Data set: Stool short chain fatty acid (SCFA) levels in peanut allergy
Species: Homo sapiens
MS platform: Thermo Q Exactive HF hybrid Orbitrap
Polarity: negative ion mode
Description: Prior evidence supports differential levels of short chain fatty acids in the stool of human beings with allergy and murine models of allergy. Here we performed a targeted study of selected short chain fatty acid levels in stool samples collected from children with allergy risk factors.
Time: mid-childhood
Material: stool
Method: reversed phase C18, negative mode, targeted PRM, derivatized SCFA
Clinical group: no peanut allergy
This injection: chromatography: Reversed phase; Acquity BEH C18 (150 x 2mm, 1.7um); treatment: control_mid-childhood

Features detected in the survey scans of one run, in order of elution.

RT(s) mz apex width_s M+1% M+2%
558 400.909 1.9e4 2 - -
558 347.054 1.6e4 3 - -
558 212.881 2.4e4 5 - -
558 448.042 2.3e4 4 - -
558 309.154 2.2e4 5 - -
558 312.172 1.8e4 14 - -
558 381.136 1.8e4 5 - -
558 346.080 1.8e4 2 - -
558 230.956 2.2e4 3 - -
559 241.136 2.6e4 4 - -
559 385.091 2.3e4 2 - -
559 166.923 2.2e4 14 - -
559 359.278 1.4e4 2 - -
559 173.081 1.2e4 12 - -
559 240.929 1.9e4 13 - -
559 283.913 1.3e4 12 - -
559 322.904 9.9e3 1 - -
559 343.122 7.4e3 8 - -
560 241.892 1.7e4 12 - -
560 201.906 1.5e4 13 - -
560 208.072 1.2e4 13 - -
560 273.918 8.6e3 12 - -
560 246.936 8.4e3 2 - -
560 325.862 9.2e3 11 - -
560 174.914 6.7e3 8 - -
560 232.935 1.4e4 12 - -
560 187.941 8.2e3 11 - -
560 363.870 5.0e3 10 - -
560 287.913 4.7e3 3 - -
560 183.027 4.6e3 5 - -
561 237.101 1.6e4 3 - -
561 327.974 1.1e4 12 - -
561 247.924 1.1e4 11 - -
561 304.918 8.1e3 2 - -
561 214.107 5.2e3 10 - -
561 386.863 5.2e3 10 - -
561 263.889 4.4e3 8 - -
561 290.899 4.3e3 2 - -
561 174.001 4.1e3 6 - -
561 274.078 2.0e4 3 - -
561 361.872 1.3e4 12 - -
561 315.124 1.3e4 4 - -
561 293.885 1.0e4 11 - -
561 159.065 9.6e3 12 - -
561 340.203 9.4e3 11 - -
561 429.860 8.8e3 10 - -
561 190.947 7.4e3 2 - -
561 154.918 7.0e3 11 - -
561 370.887 6.3e3 11 - -
561 287.906 6.2e3 10 - -
561 342.873 5.9e3 5 - -
561 449.014 5.3e3 3 - -
561 325.112 5.3e3 2 - -
561 367.907 5.0e3 10 - -
561 171.102 4.5e3 9 - -
561 150.934 4.4e3 3 - -
561 381.027 4.1e3 2 - -
561 334.993 1.3e4 3 - -
561 282.110 1.3e4 3 - -
561 394.891 7.7e3 11 - -
561 323.909 7.4e3 11 - -
561 398.887 7.3e3 11 - -
561 168.029 4.4e3 4 - -
561 332.995 2.1e4 3 - -
561 301.918 1.3e4 12 - -
561 273.171 6.5e3 3 - -
561 375.844 4.2e3 6 - -
562 283.947 4.6e3 10 - -
562 309.857 9.2e3 11 - -
562 361.202 6.4e3 4 - -
562 157.871 5.6e3 3 - -
562 237.924 5.5e3 10 - -
562 275.906 5.3e3 10 - -
562 392.183 4.3e3 2 - -
562 226.153 4.3e3 5 - -
562 343.159 9.2e3 11 - -
562 339.143 6.9e3 7 - -
562 234.158 4.9e3 10 - -
562 327.191 4.4e3 4 - -
563 271.155 6.9e3 4 - -
563 216.853 6.7e3 11 - -
563 411.855 5.3e3 10 - -
563 309.870 4.8e3 10 - -
563 180.041 4.3e3 8 - -
563 248.900 4.1e3 7 - -
563 241.882 1.2e4 12 - -
563 174.997 6.7e3 11 - -
563 440.181 6.5e3 2 - -
563 292.909 6.3e3 10 - -
563 273.923 4.6e3 9 - -
563 207.984 3.9e3 10 - -
563 225.149 2.6e4 7 - -
563 299.919 2.0e4 15 - -
563 215.868 1.3e4 13 - -
563 235.991 9.7e3 6 - -
563 176.883 8.6e3 11 - -
563 377.844 6.3e3 10 - -
563 365.889 5.2e3 8 - -
563 305.918 4.7e3 10 - -
563 194.057 2.1e4 12 - -
